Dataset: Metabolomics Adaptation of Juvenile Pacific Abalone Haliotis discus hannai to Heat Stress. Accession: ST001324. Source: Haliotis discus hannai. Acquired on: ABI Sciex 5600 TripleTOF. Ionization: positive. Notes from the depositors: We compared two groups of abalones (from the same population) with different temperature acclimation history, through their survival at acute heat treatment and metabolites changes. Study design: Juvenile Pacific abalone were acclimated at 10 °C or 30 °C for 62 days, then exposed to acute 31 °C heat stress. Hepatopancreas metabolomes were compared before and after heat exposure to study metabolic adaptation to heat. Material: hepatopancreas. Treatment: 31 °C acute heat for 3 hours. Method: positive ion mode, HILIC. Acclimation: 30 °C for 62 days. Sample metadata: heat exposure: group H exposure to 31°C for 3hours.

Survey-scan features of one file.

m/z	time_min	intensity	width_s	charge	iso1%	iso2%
161.090	0.97	1.0e4	4	-	-	-
83.950	0.97	3.5e3	19	-	-	-
286.309	0.98	1.0e4	2	-	-	-
282.078	0.98	5.4e3	4	-	-	-
232.062	0.99	1.1e4	9	-	-	-
313.199	0.99	6.4e3	5	-	-	-
146.059	0.99	6.1e3	21	-	-	-
163.131	0.99	3.4e3	21	-	-	-
197.088	0.99	2.6e3	4	-	-	-
273.184	0.99	2.5e3	3	-	-	-
295.189	1.00	2.0e4	6	1	24	-
195.121	1.00	1.9e4	10	-	-	-
80.049	1.00	1.0e4	9	-	-	-
158.152	1.00	6.2e3	10	-	-	-
592.252	1.00	4.7e3	10	-	-	-
371.314	1.00	4.0e3	52	-	-	-
309.225	1.00	3.3e3	8	-	-	-
244.063	1.01	7.3e3	7	-	-	-
609.269	1.01	4.9e3	11	-	-	-
314.206	1.01	4.5e3	19	-	-	-
126.020	1.01	4.5e3	6	-	-	-
118.085	1.01	4.0e3	18	-	-	-
686.197	1.01	3.9e3	15	-	-	-
417.268	1.01	3.2e3	8	-	-	-
246.145	1.02	4.8e3	3	-	-	-
1177.474	1.02	4.8e3	10	1	74	-
663.290	1.02	4.3e3	12	-	-	-
134.080	1.02	3.7e3	6	-	-	-
335.183	1.02	3.7e3	8	-	-	-
399.258	1.02	3.4e3	29	-	-	-
206.088	1.02	3.0e3	11	-	-	-
157.041	1.02	2.5e3	7	-	-	-
583.253	1.03	7.5e3	12	-	-	-
526.428	1.03	5.0e3	42	-	-	-
557.250	1.03	3.7e3	8	-	-	-
377.324	1.03	3.5e3	13	-	-	-
107.048	1.03	3.2e3	9	-	-	-
192.105	1.04	1.2e4	7	-	-	-
261.163	1.04	9.9e3	15	-	-	-
243.132	1.04	7.8e3	13	-	-	-
